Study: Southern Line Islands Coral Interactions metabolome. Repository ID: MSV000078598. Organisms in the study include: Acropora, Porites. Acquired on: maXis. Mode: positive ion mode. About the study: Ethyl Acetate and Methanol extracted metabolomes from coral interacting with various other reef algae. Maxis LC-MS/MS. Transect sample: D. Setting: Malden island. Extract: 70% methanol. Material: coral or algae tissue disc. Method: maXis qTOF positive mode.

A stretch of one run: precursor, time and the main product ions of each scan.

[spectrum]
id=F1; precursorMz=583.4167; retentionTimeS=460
Peak m/z|RA
567.269|729
458.269|729
442.213|777
405.266|714
401.254|761
401.166|777
373.181|809
345.123|714
335.252|745
312.362|729
301.173|856
295.217|761
285.169|824
265.179|841
247.105|761
241.197|777
237.156|793
234.085|745
215.125|714
213.167|793
211.094|714
175.148|841
174.107|999
151.083|777
135.112|904
133.104|729
121.104|888
119.087|983

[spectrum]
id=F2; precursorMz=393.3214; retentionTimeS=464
Peak m/z|RA
391.201|157
374.309|101
373.250|145
365.698|121
359.218|113
335.110|111
333.327|104
331.201|106
328.201|125
285.173|263
282.886|118
280.154|104
276.198|101
268.930|106
267.159|183
265.043|101
263.179|256
262.177|999
248.167|104
238.140|147
224.149|140
191.059|106
179.069|123
178.122|116
161.130|101
155.136|111
135.115|104
107.045|109

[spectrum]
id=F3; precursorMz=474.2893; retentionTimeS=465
Peak m/z|RA
472.373|766
471.266|999
414.270|895
405.335|636
385.140|610
382.808|571
379.211|558
363.244|558
362.161|921
354.238|584
340.142|908
306.143|675
279.176|726
276.225|558
269.008|597
240.233|571
238.147|623
233.154|675
222.149|597
220.133|571
217.161|545
201.049|688
193.125|675
182.993|675
163.079|545
140.959|571
115.073|636
107.086|675

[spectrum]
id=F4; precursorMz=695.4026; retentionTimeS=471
Peak m/z|RA
695.397|999
693.436|455
655.197|338
610.954|289
556.835|303
520.150|289
519.374|296
500.769|338
452.301|303
441.300|296
441.196|324
421.230|331
383.173|317
379.225|303
378.342|427
365.271|400
359.904|310
351.257|289
344.143|372
341.207|303
335.288|276
317.309|303
309.127|372
307.258|303
293.175|289
223.092|331
190.086|310
137.063|441

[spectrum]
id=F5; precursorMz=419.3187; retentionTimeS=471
Peak m/z|RA
417.269|879
417.230|809
375.213|706
361.265|654
359.250|741
333.199|654
314.970|879
309.139|741
303.890|792
296.202|758
276.886|930
263.005|672
262.148|672
249.109|947
247.164|689
241.202|689
226.039|999
196.110|741
191.034|724
181.106|879
159.118|672
154.074|947
145.095|861
136.923|861
128.158|724
127.025|758
123.083|741
119.084|758

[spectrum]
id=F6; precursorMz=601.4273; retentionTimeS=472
Peak m/z|RA
601.425|546
599.392|649
598.377|525
579.209|515
553.435|474
454.297|567
421.758|546
407.296|464
375.086|474
374.299|607
372.323|567
371.222|464
336.342|618
322.300|464
321.239|515
319.241|742
305.234|546
302.220|515
291.165|474
267.238|505
267.125|772
257.183|474
221.155|751
214.170|474
206.135|505
201.116|587
183.099|484
117.094|999

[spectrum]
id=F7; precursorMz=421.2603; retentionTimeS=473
Peak m/z|RA
421.256|999
419.275|698
419.203|735
365.199|415
361.201|556
340.206|405
331.305|396
323.265|556
320.890|537
310.192|462
309.158|490
306.174|471
288.995|415
273.166|396
268.111|377
247.199|443
243.200|405
226.150|405
221.108|386
180.109|386
177.167|434
177.130|415
163.097|424
151.146|415
125.061|519
124.999|415
115.081|481
109.100|434

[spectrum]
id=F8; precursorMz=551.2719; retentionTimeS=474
Peak m/z|RA
551.265|999
549.441|270
549.323|325
549.255|644
521.253|235
483.279|240
482.527|225
457.183|230
443.255|225
401.185|305
379.246|320
336.233|235
307.143|235
295.117|240
294.239|235
293.182|225
293.131|245
271.065|305
254.100|220
251.038|220
250.193|240
249.231|235
240.100|220
209.149|275
189.168|225
147.958|230
123.040|260
103.077|220

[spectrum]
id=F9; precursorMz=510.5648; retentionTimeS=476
Peak m/z|RA
510.563|999
507.299|428
492.551|474
454.320|186
449.340|224
417.339|186
414.364|216
408.305|224
354.166|186
323.248|186
319.235|207
317.175|186
283.335|186
282.309|190
279.090|233
260.954|216
254.283|267
239.013|199
238.137|199
228.085|339
201.125|237
197.073|318
195.097|186
156.070|212
123.044|203
109.102|190
106.907|245
99.083|207

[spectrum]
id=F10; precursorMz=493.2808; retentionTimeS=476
Peak m/z|RA
493.279|973
491.383|652
491.321|773
490.345|426
477.421|400
435.241|382
433.267|391
413.312|426
393.280|426
390.286|434
379.269|374
335.256|374
323.146|452
321.128|695
291.127|382
288.356|460
225.071|999
218.156|374
218.106|434
214.914|391
193.823|374
177.093|417
169.081|400
167.107|408
151.083|400
149.098|443
137.061|400
111.117|426

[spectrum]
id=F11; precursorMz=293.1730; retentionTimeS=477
Peak m/z|RA
271.088|308
253.070|338
246.099|263
233.126|150
223.096|270
222.995|255
216.144|338
213.123|255
193.078|308
164.054|300
163.153|338
161.067|473
157.106|999
145.079|338
137.040|488
132.090|263
131.087|360
131.047|368
123.041|443
122.074|293
120.975|270
119.091|428
109.103|323
105.069|668
100.046|436

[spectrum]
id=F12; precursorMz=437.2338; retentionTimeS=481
Peak m/z|RA
435.342|421
435.265|442
411.294|442
401.300|505
361.223|505
343.191|431
341.199|610
336.688|652
327.242|484
325.261|463
321.371|484
315.108|421
275.110|452
265.172|494
260.246|494
246.017|494
234.127|515
215.053|463
207.096|442
198.004|536
195.068|494
163.145|999
153.055|410
139.070|473
133.101|526
111.118|421
110.976|421
109.103|484

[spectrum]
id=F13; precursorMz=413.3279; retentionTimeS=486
Peak m/z|RA
411.436|568
406.213|568
372.178|409
360.170|488
354.230|635
345.249|386
313.112|443
309.149|397
303.180|386
297.221|511
289.141|465
283.262|409
252.143|420
251.240|488
246.980|397
240.919|443
237.112|556
176.072|568
157.128|465
154.980|397
153.083|488
153.052|999
151.112|443
141.127|511
135.048|420
133.106|624
123.119|409
121.058|420

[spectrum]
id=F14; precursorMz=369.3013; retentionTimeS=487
Peak m/z|RA
369.300|999
340.201|569
339.214|440
317.147|473
299.179|483
298.684|537
295.326|515
294.144|601
269.110|473
260.177|473
239.090|473
238.085|666
219.101|473
211.060|763
185.076|666
169.045|515
157.121|462
145.096|440
138.154|558
135.118|462
123.121|612
123.048|483
121.104|505
111.115|462
109.097|494
103.051|440
99.081|526
97.028|430

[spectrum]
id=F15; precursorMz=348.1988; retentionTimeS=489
Peak m/z|RA
348.198|159
335.150|413
320.897|188
318.149|206
317.135|288
305.248|159
291.164|155
290.251|181
283.221|162
281.102|170
263.122|155
261.182|162
255.933|159
240.051|184
233.075|192
219.175|999
218.941|147
205.126|210
193.081|166
171.199|155
158.113|195
152.947|155
151.085|188
142.998|195
142.062|240
139.914|151
138.135|151
129.050|159

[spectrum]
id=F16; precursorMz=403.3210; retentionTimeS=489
Peak m/z|RA
403.317|999
401.281|223
389.280|268
371.279|262
347.170|234
337.208|580
335.153|229
323.126|240
322.007|262
321.129|257
319.198|541
315.186|218
313.806|223
305.982|352
293.172|268
290.160|290
245.178|246
241.187|296
227.115|307
224.916|246
221.179|312
203.106|257
201.128|240
193.070|285
153.053|301
133.034|251
109.099|257
97.067|212

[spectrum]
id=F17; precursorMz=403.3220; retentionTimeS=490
Peak m/z|RA
403.319|999
401.340|237
401.295|333
401.173|231
385.272|220
347.296|265
345.203|226
343.226|237
337.262|243
327.123|265
284.267|215
268.202|243
253.731|282
248.057|248
233.141|243
203.148|231
175.074|237
172.070|254
170.044|220
153.046|243
151.114|265
134.046|254
133.064|220
127.058|220
125.132|220
125.096|254
111.081|310
98.974|265

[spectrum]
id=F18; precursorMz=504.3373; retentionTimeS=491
Peak m/z|RA
502.325|583
461.213|319
445.326|562
444.308|569
417.289|354
405.237|361
392.206|999
391.241|319
387.933|333
356.161|312
353.121|402
335.286|319
318.239|326
306.870|402
305.171|333
289.170|347
277.181|312
254.141|381
236.124|486
179.103|354
179.070|908
163.112|361
153.014|312
152.087|354
149.088|368
135.078|305
125.139|354
123.081|375

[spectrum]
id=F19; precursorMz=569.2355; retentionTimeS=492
Peak m/z|RA
569.233|999
567.328|288
545.337|323
491.337|331
489.292|302
485.351|288
485.193|359
478.225|352
443.310|309
431.178|288
387.048|331
367.176|323
361.235|345
352.688|453
348.183|309
303.179|323
261.121|331
259.118|532
253.259|345
243.940|295
234.156|302
209.043|323
207.139|453
171.121|309
158.963|359
123.115|460
121.071|402
103.045|288

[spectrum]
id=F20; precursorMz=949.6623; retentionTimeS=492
Peak m/z|RA
860.941|142
798.783|139
663.210|136
639.426|152
638.602|126
638.422|259
637.424|999
632.282|133
571.244|133
569.222|174
555.259|335
554.344|152
554.263|303
553.257|885
542.528|126
445.294|139
431.207|123
430.918|187
424.927|126
421.259|259
375.286|126
358.298|130
337.159|247
334.163|123
332.912|126
226.959|174
185.111|142
140.064|130

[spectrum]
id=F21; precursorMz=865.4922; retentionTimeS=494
Peak m/z|RA
858.235|239
663.473|168
586.365|212
555.260|287
554.250|530
553.258|999
552.514|225
530.369|190
529.388|199
517.209|239
516.337|225
513.283|181
504.327|181
479.254|212
425.285|195
417.327|199
383.170|203
381.225|190
376.332|172
335.128|221
263.126|195
226.944|190
223.099|203
219.104|221
175.088|239
173.043|195
157.088|190
115.070|203

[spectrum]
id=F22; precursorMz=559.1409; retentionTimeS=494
Peak m/z|RA
557.451|432
557.401|999
539.335|378
535.022|396
528.322|531
527.421|369
501.466|405
499.440|414
455.202|387
402.235|432
401.218|351
376.302|396
375.133|360
347.238|360
335.218|378
303.159|342
291.246|423
288.926|612
268.173|387
261.108|351
249.109|360
234.182|351
226.959|351
197.112|351
189.108|387
180.149|396
175.136|522
131.072|387

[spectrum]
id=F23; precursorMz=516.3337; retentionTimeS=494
Peak m/z|RA
516.333|999
483.315|333
457.664|340
456.380|376
456.308|588
445.774|340
431.386|503
416.220|347
411.194|333
404.206|361
322.201|517
319.181|347
315.201|319
305.207|383
291.229|369
266.137|800
249.138|333
248.131|886
230.109|326
221.113|531
220.131|553
205.094|347
202.126|340
181.054|312
155.067|319
139.082|369
135.083|347
122.101|326

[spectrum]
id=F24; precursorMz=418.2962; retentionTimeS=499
Peak m/z|RA
418.302|338
418.293|314
401.289|411
374.200|346
359.202|330
349.179|314
331.309|362
331.197|395
329.189|298
312.752|330
306.164|999
305.144|354
293.133|314
289.171|362
284.868|298
283.027|427
277.135|362
259.127|370
251.157|330
245.103|370
219.227|306
175.151|346
164.919|379
159.205|314
135.118|379
124.121|354
124.081|290
123.112|338

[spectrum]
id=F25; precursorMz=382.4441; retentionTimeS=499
Peak m/z|RA
315.168|952
302.680|749
297.169|765
295.206|811
288.089|671
273.008|905
264.166|749
251.066|624
243.296|656
241.122|671
223.098|624
209.089|624
195.099|843
175.069|593
165.159|640
163.142|640
157.083|640
151.141|687
149.105|811
147.119|734
139.077|859
133.121|671
130.158|999
121.104|671
109.101|640
101.062|843
99.055|734
52.077|593

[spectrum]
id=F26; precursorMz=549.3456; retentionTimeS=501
Peak m/z|RA
547.378|345
547.330|448
546.410|529
513.147|389
490.311|367
489.318|896
466.296|360
460.394|367
438.217|529
435.209|375
419.185|544
378.226|375
377.194|999
364.815|441
363.299|382
331.211|345
319.156|389
317.168|345
313.209|389
304.155|455
277.135|338
276.160|587
258.145|389
233.135|331
227.175|331
123.112|331
119.089|323
80.111|367

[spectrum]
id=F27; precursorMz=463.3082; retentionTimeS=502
Peak m/z|RA
461.342|753
461.318|717
460.346|553
443.242|553
417.159|541
411.653|506
389.232|635
350.731|576
346.288|517
331.120|529
319.227|517
319.152|717
308.152|529
264.900|576
263.131|623
262.060|647
193.087|517
153.053|635
151.158|682
151.111|506
138.090|753
137.058|999
123.118|928
121.069|494
112.073|611
111.116|529
111.081|517
105.071|517

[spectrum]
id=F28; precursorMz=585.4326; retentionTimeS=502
Peak m/z|RA
583.814|444
529.223|555
516.374|487
422.260|563
421.258|999
403.292|444
377.274|452
372.280|470
360.138|444
359.300|512
335.138|435
285.126|452
283.124|444
267.212|452
254.137|777
239.138|487
237.102|461
211.105|512
207.108|504
187.156|452
171.115|734
161.100|529
157.097|444
135.113|760
121.100|897
119.083|777
109.103|427
107.086|444

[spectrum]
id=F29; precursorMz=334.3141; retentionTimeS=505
Peak m/z|RA
332.330|999
331.209|430
314.204|221
313.197|202
295.189|253
294.775|322
274.249|278
264.172|228
263.047|316
224.131|215
219.100|285
212.008|297
193.100|272
191.064|253
180.146|215
179.098|291
173.047|278
172.943|379
163.918|215
153.041|202
151.148|272
137.096|266
137.054|209
135.113|278
123.114|303
117.071|253
109.103|322
95.087|677

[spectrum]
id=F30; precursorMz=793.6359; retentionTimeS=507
Peak m/z|RA
791.413|152
571.327|155
553.360|152
456.166|176
452.339|164
408.311|185
407.231|149
406.282|203
371.145|149
362.301|316
266.171|704
265.104|155
251.208|185
251.177|340
250.176|999
249.163|253
248.163|215
239.225|173
237.163|200
236.163|212
222.180|280
221.206|271
221.173|868
220.163|239
209.152|179
204.094|170
184.072|191
164.101|194

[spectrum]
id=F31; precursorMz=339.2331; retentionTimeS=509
Peak m/z|RA
333.260|228
332.226|222
331.209|999
324.321|444
319.155|298
316.225|240
314.211|234
313.205|695
295.192|251
273.149|286
272.085|350
247.076|315
203.107|298
185.116|298
183.118|216
179.140|234
175.140|234
173.994|280
153.090|240
151.112|257
138.983|234
137.054|228
135.080|345
123.081|315
113.061|228
111.116|216
109.101|263
103.075|222

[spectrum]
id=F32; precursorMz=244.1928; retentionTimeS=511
Peak m/z|RA
197.061|395
187.009|468
160.091|281
141.072|437
135.115|406
135.052|884
132.104|104
131.008|520
129.024|312
123.017|427
117.069|531
111.087|125
107.086|999
100.072|437
98.093|333
97.074|333
97.012|468
96.986|562

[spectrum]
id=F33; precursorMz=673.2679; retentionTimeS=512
Peak m/z|RA
673.263|999
671.439|259
671.402|297
670.957|286
641.397|195
617.500|160
613.387|179
577.237|160
566.968|198
556.383|160
549.028|183
391.309|221
377.262|214
335.236|191
293.178|187
289.141|359
288.927|195
288.900|191
287.306|198
263.189|164
263.129|191
250.174|305
228.193|168
223.083|175
179.119|168
165.156|229
108.085|202
49.901|160

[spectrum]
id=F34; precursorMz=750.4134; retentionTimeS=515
Peak m/z|RA
712.397|181
711.374|491
710.382|692
709.381|999
693.508|129
693.461|201
684.122|138
670.422|132
593.374|118
543.392|115
506.335|135
502.317|138
499.217|123
498.184|152
434.695|126
405.311|138
397.348|112
396.139|118
355.171|129
354.222|123
353.111|126
339.166|149
335.270|135
335.164|118
311.111|118
266.985|112
261.115|146
117.041|161

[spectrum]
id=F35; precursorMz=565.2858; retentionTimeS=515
Peak m/z|RA
565.278|999
563.709|197
563.372|604
563.320|249
563.265|190
537.238|178
534.264|340
533.256|553
518.160|182
475.340|197
451.283|194
405.282|170
393.264|174
347.291|170
331.259|190
293.240|194
251.151|190
251.123|182
226.952|174
212.186|170
210.184|178
207.177|229
205.196|194
203.026|174
193.997|174
174.099|190
147.121|174
107.088|174

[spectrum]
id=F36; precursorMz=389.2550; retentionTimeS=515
Peak m/z|RA
389.254|999
387.240|283
387.213|290
333.250|276
315.084|269
294.724|369
293.148|312
287.178|283
277.138|269
263.161|269
261.140|347
259.089|255
255.056|269
233.111|290
227.058|276
213.111|326
209.103|326
202.007|298
198.994|290
175.085|269
167.040|397
147.080|383
133.106|283
124.081|312
123.081|319
122.951|248
95.048|319
77.048|312

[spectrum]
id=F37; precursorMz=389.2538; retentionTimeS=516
Peak m/z|RA
389.253|999
387.311|155
387.280|108
387.203|135
360.230|120
347.189|132
332.266|120
331.268|129
331.222|111
331.164|117
323.248|99
287.147|180
271.167|93
251.041|108
249.184|120
236.154|102
226.884|165
196.768|99
184.108|117
171.069|126
156.986|108
149.022|305
143.003|132
142.076|144
139.039|105
121.098|93
103.958|102
97.102|138

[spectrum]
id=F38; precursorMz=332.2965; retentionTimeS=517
Peak m/z|RA
313.203|728
293.120|508
290.933|576
284.196|626
277.181|457
277.133|796
277.061|491
253.110|796
249.102|626
247.236|982
240.266|745
231.182|898
215.819|999
193.086|491
191.064|660
179.063|576
168.111|644
167.006|626
159.942|610
155.032|559
153.092|880
142.986|644
136.109|846
135.108|711
126.091|491
123.114|931
123.079|559
107.086|644

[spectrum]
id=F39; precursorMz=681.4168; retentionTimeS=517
Peak m/z|RA
681.413|999
679.465|317
679.426|202
679.345|157
678.930|167
651.275|157
607.396|160
464.433|157
442.882|216
437.337|313
436.081|150
403.816|164
394.235|157
375.319|501
375.240|174
374.234|150
335.262|150
325.024|153
303.165|153
263.125|167
262.899|178
215.120|157
204.099|171
177.087|198
135.122|153
134.069|164
121.064|153
101.062|153

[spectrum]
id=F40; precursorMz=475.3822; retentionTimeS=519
Peak m/z|RA
473.390|436
473.352|854
471.969|446
457.335|407
419.023|456
403.203|631
390.285|485
375.252|475
363.163|388
347.263|398
347.070|456
324.895|504
317.185|388
307.101|427
301.190|495
276.088|563
270.973|407
237.109|504
224.107|407
213.030|427
209.071|466
205.187|398
187.096|436
173.016|388
166.089|427
135.083|543
121.106|999
103.043|388

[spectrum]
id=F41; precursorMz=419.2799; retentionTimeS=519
Peak m/z|RA
419.278|999
417.304|302
417.235|376
405.338|247
401.313|234
378.265|259
363.212|240
360.211|265
353.226|228
343.191|444
341.240|296
302.164|234
293.130|271
288.903|333
264.234|228
261.111|228
251.053|247
249.108|389
222.124|271
211.024|265
203.176|259
189.080|302
169.104|259
156.149|247
149.135|284
149.022|265
124.081|253
123.083|284

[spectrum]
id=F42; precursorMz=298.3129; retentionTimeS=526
Peak m/z|RA
298.308|452
285.114|211
257.733|160
257.257|365
256.261|999
239.087|219
238.247|241
213.140|343
200.206|357
163.127|204
157.093|321
156.094|248
153.981|175
153.090|270
152.139|292
143.096|255
142.069|219
132.993|284
128.147|343
109.081|131
109.031|73
103.051|335
92.991|44

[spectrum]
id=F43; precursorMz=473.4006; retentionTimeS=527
Peak m/z|RA
473.395|999
471.373|440
458.421|336
457.338|320
429.295|344
417.246|392
413.213|328
402.976|328
401.227|368
375.208|360
362.152|336
361.155|911
307.104|639
306.319|352
286.314|360
286.028|408
263.042|655
255.144|352
250.193|336
233.110|368
231.106|320
219.088|344
203.085|344
191.100|312
175.024|328
172.119|368
123.109|488
116.050|320

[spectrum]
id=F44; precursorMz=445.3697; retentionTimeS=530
Peak m/z|RA
445.367|999
443.346|165
427.208|95
379.218|83
375.202|87
374.085|85
364.211|111
335.157|99
334.294|85
333.265|153
314.201|83
291.151|105
291.114|101
233.184|91
233.120|101
218.162|115
209.077|87
191.153|105
190.988|85
165.093|103
158.965|91
153.053|173
141.894|85
135.083|87
109.101|85
109.066|105
107.969|99
91.064|81

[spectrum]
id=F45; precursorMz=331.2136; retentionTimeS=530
Peak m/z|RA
331.212|999
329.186|169
315.204|204
295.206|174
276.029|55
257.177|169
247.149|174
245.116|199
232.091|75
218.129|224
213.085|164
190.095|154
181.053|164
179.087|154
175.022|154
157.048|229
141.070|164
141.039|219
139.037|89
134.115|164
133.106|298
129.095|144
123.079|80
111.056|94
110.982|169
109.103|293
97.065|174

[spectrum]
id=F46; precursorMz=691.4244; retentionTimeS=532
Peak m/z|RA
691.418|999
689.350|364
645.346|233
632.412|196
600.238|233
575.661|191
510.576|191
489.323|215
487.858|187
405.126|219
389.217|243
388.247|191
377.112|210
358.317|257
358.211|182
335.120|187
299.197|275
291.073|205
288.910|219
257.068|205
237.152|182
233.181|285
230.079|196
226.969|275
205.059|341
193.142|215
164.919|196
119.086|182

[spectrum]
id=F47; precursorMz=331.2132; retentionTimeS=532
Peak m/z|RA
331.209|999
329.186|453
319.195|177
277.128|254
275.127|215
263.124|230
247.161|315
240.264|307
219.899|292
214.858|146
209.086|300
205.122|300
205.053|207
201.136|353
197.089|261
197.014|292
196.001|323
191.064|346
187.012|353
183.115|369
159.113|315
158.105|338
137.152|123
99.047|453

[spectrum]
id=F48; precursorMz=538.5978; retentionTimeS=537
Peak m/z|RA
536.612|999
536.576|769
520.577|494
496.260|176
462.258|199
443.376|172
324.368|184
323.136|187
321.239|172
305.143|172
295.158|176
294.170|199
286.321|180
283.315|287
282.315|310
263.102|176
249.139|172
236.127|256
220.109|187
219.923|176
177.163|176
175.147|172
173.128|184
167.148|172
150.127|180
149.136|356
123.079|191
117.090|176

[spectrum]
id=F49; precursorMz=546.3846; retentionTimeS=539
Peak m/z|RA
546.377|999
544.414|885
544.362|601
543.424|877
543.334|374
529.427|365
515.227|365
514.820|382
490.318|398
487.821|447
477.322|365
437.212|374
432.227|585
415.315|365
413.302|365
409.322|365
382.900|365
377.177|382
293.177|707
269.141|374
261.172|430
235.134|642
183.058|569
182.873|390
181.077|374
138.057|382
137.066|390
105.032|365

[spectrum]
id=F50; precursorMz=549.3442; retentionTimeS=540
Peak m/z|RA
547.404|798
547.326|611
546.423|539
546.379|956
518.267|352
508.427|345
492.545|439
489.323|719
459.414|352
445.327|367
438.215|352
437.209|381
419.198|345
401.117|345
377.189|668
345.240|374
296.332|402
294.175|374
293.172|985
284.310|395
252.237|345
251.125|359
225.075|589
209.077|352
183.065|999
165.055|352
163.068|388
108.085|417

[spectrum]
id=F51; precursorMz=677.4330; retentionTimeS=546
Peak m/z|RA
677.428|999
675.560|72
675.500|91
675.476|105
675.414|121
675.264|71
674.503|130
673.448|80
629.474|73
618.406|64
617.401|143
576.359|67
562.333|98
477.321|75
423.141|63
387.151|64
379.230|68
364.189|64
337.281|66
318.240|67
289.097|63
249.043|77
229.802|84
226.956|84
215.092|64
178.093|68
177.109|66
122.876|64
